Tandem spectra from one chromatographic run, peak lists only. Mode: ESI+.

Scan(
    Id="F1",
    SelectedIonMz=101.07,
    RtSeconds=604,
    mzs=[101.0713, 101.0349, 101.1078, 101.0792],
    intensities=[100, 63, 30, 18]
)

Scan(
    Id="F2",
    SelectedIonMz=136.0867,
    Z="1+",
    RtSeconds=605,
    mzs=[136.0868, 109.0763, 119.0607, 107.0605, 109.0108, 121.0642],
    intensities=[100, 32, 7, 1, 1, 1]
)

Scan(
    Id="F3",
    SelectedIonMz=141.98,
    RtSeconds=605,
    mzs=[100.0509, 118.9674, 113.9637, 100.0874, 125.1070, 100.9571, 101.0709, 113.1075, 111.0919, 131.9742, 112.0870],
    intensities=[100, 64, 17, 14, 10, 7, 5, 4, 3, 3, 2]
)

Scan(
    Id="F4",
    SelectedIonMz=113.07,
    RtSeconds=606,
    mzs=[113.0712, 106.0556],
    intensities=[100, 3]
)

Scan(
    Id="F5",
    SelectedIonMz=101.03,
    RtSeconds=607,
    mzs=[101.0714, 101.0349, 101.1078, 101.0793],
    intensities=[100, 49, 29, 17]
)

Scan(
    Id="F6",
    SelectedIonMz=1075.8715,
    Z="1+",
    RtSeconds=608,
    mzs=[229.0011, 602.4861, 601.4839, 247.0117, 770.6777, 214.9850, 171.0138, 229.9996, 213.0061, 197.0119, 267.0899, 232.9963, 254.9621, 769.6779, 254.9982, 325.0785, 281.1055, 147.1207, 297.0992, 268.0921, 240.9841, 283.0837],
    intensities=[100, 28, 25, 24, 24, 23, 22, 20, 19, 11, 11, 10, 10, 9, 9, 8, 8, 7, 6, 6, 6, 5]
)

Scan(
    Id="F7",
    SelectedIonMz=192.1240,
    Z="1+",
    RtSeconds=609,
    mzs=[192.1241, 151.0976, 110.0714, 175.0976, 112.0872, 111.0795, 152.1054, 150.1025, 109.0763, 134.0710, 124.0870, 149.0820, 165.1136, 138.1030, 136.0869, 133.0762, 125.0824, 111.0921, 108.0561, 122.0710, 119.0494],
    intensities=[100, 44, 37, 28, 20, 18, 18, 16, 13, 12, 11, 4, 3, 3, 3, 3, 2, 2, 2, 2, 2]
)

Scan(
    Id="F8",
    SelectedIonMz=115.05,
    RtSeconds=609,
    mzs=[115.0950, 115.0504, 115.0868, 115.0757, 115.1230],
    intensities=[100, 55, 27, 21, 16]
)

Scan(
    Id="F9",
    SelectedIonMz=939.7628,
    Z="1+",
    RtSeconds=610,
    mzs=[939.7594, 641.5107, 657.5057, 321.2400, 229.0006, 230.9990, 230.0014, 825.6546, 214.9850, 216.9826, 337.2729, 215.0041, 361.2765],
    intensities=[100, 53, 37, 19, 5, 4, 3, 2, 2, 2, 1, 1, 1]
)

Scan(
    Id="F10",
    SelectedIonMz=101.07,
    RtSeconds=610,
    mzs=[101.0713, 101.0349, 101.1077, 101.0793],
    intensities=[100, 63, 29, 18]
)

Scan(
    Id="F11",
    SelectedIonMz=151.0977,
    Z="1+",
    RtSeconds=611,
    mzs=[151.0977, 111.0793, 110.0715, 124.0871, 107.0858, 134.0712, 109.0762, 105.0702, 133.1010, 109.0649, 109.1014],
    intensities=[100, 71, 49, 14, 11, 11, 9, 3, 3, 3, 2]
)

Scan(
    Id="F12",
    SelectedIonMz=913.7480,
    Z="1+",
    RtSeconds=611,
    mzs=[913.7440, 615.4947, 657.5043, 321.2398, 254.9628, 254.9987, 240.9835, 256.9788, 337.2738, 268.9786, 325.0750, 274.9887, 799.6345, 645.5668, 493.2637, 373.2845],
    intensities=[100, 61, 42, 21, 9, 9, 8, 4, 4, 3, 3, 3, 2, 2, 2, 2]
)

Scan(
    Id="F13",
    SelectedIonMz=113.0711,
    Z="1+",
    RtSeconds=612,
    mzs=[113.1075, 113.0904, 113.0713, 113.0600, 113.0837, 113.0236],
    intensities=[100, 87, 56, 15, 13, 2]
)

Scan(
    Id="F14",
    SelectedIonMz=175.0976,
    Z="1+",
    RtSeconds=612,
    mzs=[175.0978, 134.0708, 148.0867, 135.0783, 158.0712],
    intensities=[100, 31, 18, 9, 5]
)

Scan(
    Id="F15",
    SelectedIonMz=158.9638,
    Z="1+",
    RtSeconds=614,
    mzs=[117.9596, 135.9699],
    intensities=[100, 10]
)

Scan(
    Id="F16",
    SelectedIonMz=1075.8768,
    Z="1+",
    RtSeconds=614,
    mzs=[229.0009, 601.4874, 214.9857, 769.6651, 213.0061, 247.0119, 171.0138, 254.9622, 299.0796, 281.1049, 267.0894, 325.0775, 197.0110, 232.9955, 297.1007, 198.9900, 283.0840, 433.2978, 339.0930, 239.1125, 268.9783, 240.9830],
    intensities=[100, 58, 37, 28, 27, 25, 22, 17, 16, 16, 16, 16, 15, 13, 11, 7, 7, 7, 7, 7, 6, 6]
)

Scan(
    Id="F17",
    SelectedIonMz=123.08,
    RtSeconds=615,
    mzs=[123.0794, 114.5645],
    intensities=[100, 2]
)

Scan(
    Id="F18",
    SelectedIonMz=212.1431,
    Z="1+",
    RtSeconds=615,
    mzs=[212.1431, 181.1010, 120.0807, 197.1320, 119.0601],
    intensities=[100, 27, 26, 4, 4]
)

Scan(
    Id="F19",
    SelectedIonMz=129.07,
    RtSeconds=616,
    mzs=[112.0953, 111.0920, 111.0807, 101.0712],
    intensities=[100, 8, 6, 5]
)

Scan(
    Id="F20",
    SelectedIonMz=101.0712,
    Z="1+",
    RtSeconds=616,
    mzs=[101.0713, 101.0348, 101.1075, 101.0792],
    intensities=[100, 58, 30, 16]
)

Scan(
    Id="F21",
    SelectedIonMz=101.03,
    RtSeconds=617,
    mzs=[101.0713, 101.0349, 101.1076, 101.0792],
    intensities=[100, 52, 27, 17]
)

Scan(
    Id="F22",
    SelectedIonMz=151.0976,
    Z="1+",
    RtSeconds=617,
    mzs=[151.0977, 111.0793, 110.0715, 124.0870, 134.0711, 107.0858, 109.0762, 109.1014, 133.1010, 109.0648, 105.0702, 107.0605],
    intensities=[100, 66, 46, 14, 10, 10, 8, 3, 3, 3, 2, 2]
)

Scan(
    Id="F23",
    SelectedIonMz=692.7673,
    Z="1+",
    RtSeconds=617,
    mzs=[282.3150, 520.5806, 538.5911, 522.5971, 492.5511, 268.2993, 454.4941, 496.5473],
    intensities=[100, 52, 51, 24, 9, 7, 5, 4]
)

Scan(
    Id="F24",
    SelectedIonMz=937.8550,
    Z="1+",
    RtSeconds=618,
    mzs=[229.0011, 214.9856, 213.0063, 247.0117, 197.0115, 232.9953, 198.9913, 248.9905, 230.9794, 435.2769, 655.4829, 451.2700, 639.4918, 641.5062, 657.5052],
    intensities=[100, 40, 29, 19, 18, 16, 10, 9, 8, 8, 6, 3, 2, 2, 2]
)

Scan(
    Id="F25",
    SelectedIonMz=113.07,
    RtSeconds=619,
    mzs=[113.1074, 113.0904, 113.0712, 113.0598, 113.0836],
    intensities=[100, 83, 74, 15, 13]
)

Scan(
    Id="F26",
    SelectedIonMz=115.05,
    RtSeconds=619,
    mzs=[115.0949, 115.0502, 115.0871, 115.1232, 115.0755],
    intensities=[100, 77, 27, 23, 18]
)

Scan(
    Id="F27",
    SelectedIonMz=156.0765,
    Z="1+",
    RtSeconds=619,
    mzs=[110.0715, 139.0739, 114.0663, 156.0802, 112.0868, 115.1065, 113.9638, 113.1075],
    intensities=[100, 25, 16, 14, 2, 2, 2, 2]
)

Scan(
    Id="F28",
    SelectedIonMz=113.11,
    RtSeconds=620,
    mzs=[113.1074, 113.0904, 113.0713, 113.0600, 113.0836],
    intensities=[100, 87, 58, 19, 13]
)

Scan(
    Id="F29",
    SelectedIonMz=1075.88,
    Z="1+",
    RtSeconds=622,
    mzs=[229.0011, 601.4857, 213.0060, 214.9854, 247.0109, 171.0142, 769.6707, 283.0841, 297.1000, 281.1053, 267.0892, 197.0106, 232.9956, 325.0781, 254.9624, 240.9831, 254.9983, 239.1126, 299.0802, 433.2978, 198.9906, 391.3055],
    intensities=[100, 46, 30, 25, 25, 24, 22, 20, 19, 18, 15, 14, 14, 14, 13, 13, 12, 10, 7, 6, 6, 5]
)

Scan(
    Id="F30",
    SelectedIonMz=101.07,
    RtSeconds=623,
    mzs=[101.0713, 101.0349, 101.1077, 101.0792],
    intensities=[100, 53, 27, 17]
)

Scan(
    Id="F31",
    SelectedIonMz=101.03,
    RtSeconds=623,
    mzs=[101.0712, 101.0349, 101.1077, 101.0791],
    intensities=[100, 67, 26, 19]
)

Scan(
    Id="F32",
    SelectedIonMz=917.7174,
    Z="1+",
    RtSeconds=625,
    mzs=[917.7179, 637.4789, 319.2234, 621.4842, 599.5033, 301.2125, 208.8466, 270.7407, 117.0191],
    intensities=[100, 79, 22, 6, 5, 4, 3, 3, 2]
)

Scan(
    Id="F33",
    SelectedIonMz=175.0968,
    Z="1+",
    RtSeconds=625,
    mzs=[175.0974, 134.0708, 135.0789, 148.0870, 158.0713, 107.0610, 105.0702, 110.1118, 108.8787],
    intensities=[100, 34, 25, 20, 7, 6, 6, 4, 4]
)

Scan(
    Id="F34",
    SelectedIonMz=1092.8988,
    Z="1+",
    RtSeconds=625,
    mzs=[229.0012, 601.4853, 769.6684, 213.0059, 281.1036, 171.0137, 267.0900, 247.0122, 239.1112, 283.0857, 433.2948, 325.0770, 232.9959, 214.9845, 297.1007, 299.0779, 197.0113, 268.9778, 869.1591, 493.2628, 880.2975, 435.2781],
    intensities=[100, 77, 65, 24, 23, 22, 20, 19, 18, 18, 11, 9, 9, 8, 8, 8, 8, 7, 7, 7, 6, 6]
)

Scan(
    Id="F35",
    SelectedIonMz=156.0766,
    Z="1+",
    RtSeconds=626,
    mzs=[110.0715, 139.0740, 114.0663, 156.0793, 112.0502],
    intensities=[100, 28, 16, 14, 2]
)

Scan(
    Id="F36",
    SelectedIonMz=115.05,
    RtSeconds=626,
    mzs=[115.0949, 115.0503, 115.0756, 115.0870, 115.1232],
    intensities=[100, 74, 24, 24, 21]
)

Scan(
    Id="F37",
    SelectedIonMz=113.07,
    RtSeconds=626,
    mzs=[113.0712, 111.0912],
    intensities=[100, 3]
)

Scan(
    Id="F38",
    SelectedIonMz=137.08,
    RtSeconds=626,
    mzs=[137.0819, 110.0715, 109.0646, 109.1015, 120.0557],
    intensities=[100, 23, 4, 3, 2]
)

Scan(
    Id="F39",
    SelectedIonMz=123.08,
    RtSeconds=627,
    mzs=[123.0794, 118.3209],
    intensities=[100, 3]
)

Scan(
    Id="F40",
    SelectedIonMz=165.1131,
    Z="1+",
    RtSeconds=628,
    mzs=[165.1134, 124.0869, 148.0867, 122.0714, 111.0918, 125.0949, 123.0667, 123.0918, 138.1024, 107.0607, 111.0792, 119.0858, 110.0716, 137.0960, 137.0595, 109.0762, 121.0760, 124.0506, 147.0803, 123.1167, 109.0649, 109.1012],
    intensities=[100, 62, 41, 18, 15, 13, 13, 12, 12, 11, 5, 5, 5, 5, 5, 5, 5, 2, 2, 2, 1, 1]
)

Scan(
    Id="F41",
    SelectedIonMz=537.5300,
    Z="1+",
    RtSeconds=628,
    mzs=[282.2787, 281.2944, 299.3048, 300.0614],
    intensities=[100, 24, 13, 2]
)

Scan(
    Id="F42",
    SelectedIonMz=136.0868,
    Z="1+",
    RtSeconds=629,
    mzs=[136.0868, 109.0763, 119.0607, 121.0642, 109.0108, 107.0608],
    intensities=[100, 30, 6, 4, 2, 2]
)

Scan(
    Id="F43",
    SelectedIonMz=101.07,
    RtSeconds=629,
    mzs=[101.0713, 101.0349, 101.1076, 101.0792],
    intensities=[100, 63, 27, 18]
)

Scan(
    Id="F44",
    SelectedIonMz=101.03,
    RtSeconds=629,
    mzs=[101.0714, 101.0349, 101.1077, 101.0793],
    intensities=[100, 57, 27, 15]
)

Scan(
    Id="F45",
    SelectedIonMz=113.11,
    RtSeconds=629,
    mzs=[113.1075, 113.0904, 113.0713, 113.0601, 113.0838],
    intensities=[100, 92, 78, 17, 14]
)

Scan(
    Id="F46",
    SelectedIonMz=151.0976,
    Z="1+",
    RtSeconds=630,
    mzs=[151.0977, 111.0793, 110.0715, 124.0871, 134.0712, 107.0859, 109.0763, 109.0648, 109.1014, 105.0701, 123.0800],
    intensities=[100, 74, 49, 14, 12, 11, 8, 3, 3, 2, 2]
)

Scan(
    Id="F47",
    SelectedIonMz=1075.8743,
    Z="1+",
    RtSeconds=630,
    mzs=[229.0010, 601.4854, 213.0061, 214.9853, 247.0113, 769.6704, 171.0140, 281.1054, 267.0909, 283.0843, 325.0778, 254.9988, 197.0110, 254.9623, 435.2762, 240.9839, 232.9968, 198.9901, 297.0998, 339.0944, 433.2970, 299.0795],
    intensities=[100, 47, 29, 28, 27, 26, 24, 20, 19, 17, 17, 14, 14, 13, 12, 11, 11, 11, 10, 6, 5, 5]
)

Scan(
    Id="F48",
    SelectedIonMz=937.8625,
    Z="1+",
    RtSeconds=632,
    mzs=[229.0012, 214.9854, 213.0060, 247.0121, 232.9956, 197.0113, 198.9899, 248.9904, 230.9803, 435.2749, 640.2221, 859.3429, 319.2208, 210.9899, 927.1533, 214.2446, 273.0843, 239.0060, 128.1660, 410.2994, 451.0263, 166.8320],
    intensities=[100, 43, 37, 25, 20, 20, 17, 4, 4, 4, 3, 3, 3, 3, 3, 3, 3, 2, 2, 2, 2, 2]
)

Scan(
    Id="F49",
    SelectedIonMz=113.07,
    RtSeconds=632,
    mzs=[113.0904, 113.1074, 113.0712, 113.0602, 113.0837],
    intensities=[100, 97, 73, 17, 14]
)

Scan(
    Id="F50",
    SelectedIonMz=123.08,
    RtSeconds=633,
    mzs=[123.0916, 123.0795, 123.0666, 123.1165],
    intensities=[100, 80, 11, 10]
)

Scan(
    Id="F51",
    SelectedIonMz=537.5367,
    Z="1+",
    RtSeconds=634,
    mzs=[282.2786, 281.2944, 299.3053],
    intensities=[100, 25, 13]
)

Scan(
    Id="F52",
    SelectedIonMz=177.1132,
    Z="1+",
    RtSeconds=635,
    mzs=[137.0820, 138.1024, 162.1021, 136.0868, 120.0555, 155.9748, 110.0715, 121.0761],
    intensities=[100, 8, 8, 6, 4, 4, 3, 3]
)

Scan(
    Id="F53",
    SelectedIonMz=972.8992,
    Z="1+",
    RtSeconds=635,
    mzs=[229.0013, 937.8606, 214.9857, 213.0063, 247.0111, 197.0113, 435.2747, 198.9907, 232.9962, 248.9917, 230.9812, 539.1151, 171.0510, 472.4384, 105.1325],
    intensities=[100, 77, 38, 33, 25, 20, 18, 9, 6, 5, 4, 4, 4, 4, 3]
)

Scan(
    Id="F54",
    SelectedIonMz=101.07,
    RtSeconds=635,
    mzs=[101.0713, 101.0349, 101.1077, 101.0792],
    intensities=[100, 52, 28, 17]
)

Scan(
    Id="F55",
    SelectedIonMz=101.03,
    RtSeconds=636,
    mzs=[101.0712, 101.0348, 101.1076, 101.0791],
    intensities=[100, 53, 31, 23]
)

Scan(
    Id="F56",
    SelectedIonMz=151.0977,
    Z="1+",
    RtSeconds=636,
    mzs=[151.0976, 111.0793, 110.0715, 124.0869, 107.0859, 134.0712, 109.0763, 109.0649, 105.0701, 133.1010, 109.1013],
    intensities=[100, 78, 48, 13, 12, 10, 9, 3, 3, 2, 2]
)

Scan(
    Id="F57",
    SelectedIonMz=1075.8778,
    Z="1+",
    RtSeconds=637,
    mzs=[229.0011, 601.4842, 213.0062, 214.9855, 171.0139, 247.0117, 769.6724, 267.0893, 281.1044, 325.0774, 283.0842, 232.9957, 254.9985, 197.0117, 239.1122, 297.1001, 240.9831, 268.9772, 230.9801, 433.2980, 248.9899, 254.9604],
    intensities=[100, 49, 35, 27, 26, 26, 20, 19, 18, 18, 17, 16, 14, 13, 12, 8, 8, 7, 6, 6, 6, 5]
)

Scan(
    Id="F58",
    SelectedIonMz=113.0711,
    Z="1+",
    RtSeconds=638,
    mzs=[113.1074, 113.0904, 113.0712, 113.0599, 113.0837],
    intensities=[100, 91, 66, 17, 17]
)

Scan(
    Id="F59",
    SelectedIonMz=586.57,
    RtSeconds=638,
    mzs=[283.2625, 311.2938, 255.2315, 339.3255, 107.0704],
    intensities=[100, 37, 14, 3, 2]
)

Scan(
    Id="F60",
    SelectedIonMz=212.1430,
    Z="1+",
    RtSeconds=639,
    mzs=[212.1432, 120.0810, 181.1012, 197.1322],
    intensities=[100, 31, 24, 5]
)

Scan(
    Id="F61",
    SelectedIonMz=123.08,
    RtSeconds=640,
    mzs=[123.0793, 123.0917, 123.1169],
    intensities=[100, 77, 12]
)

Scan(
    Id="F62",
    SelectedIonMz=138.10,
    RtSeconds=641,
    mzs=[138.1023, 121.0761, 111.0920, 110.0713],
    intensities=[100, 34, 7, 2]
)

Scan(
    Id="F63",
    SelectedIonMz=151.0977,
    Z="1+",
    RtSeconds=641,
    mzs=[151.0976, 111.0793, 110.0715, 124.0870, 134.0711, 107.0859, 109.0763, 109.0647, 107.0607, 109.1017, 105.0701, 133.1012],
    intensities=[100, 71, 45, 13, 10, 10, 8, 2, 2, 2, 2, 2]
)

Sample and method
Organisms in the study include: Homo sapiens, Felis catus
Mass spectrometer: qExactive
Extract: 70% methanol swab extract
Method: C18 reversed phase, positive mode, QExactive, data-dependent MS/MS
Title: Fermentation Festival Samples GNPS
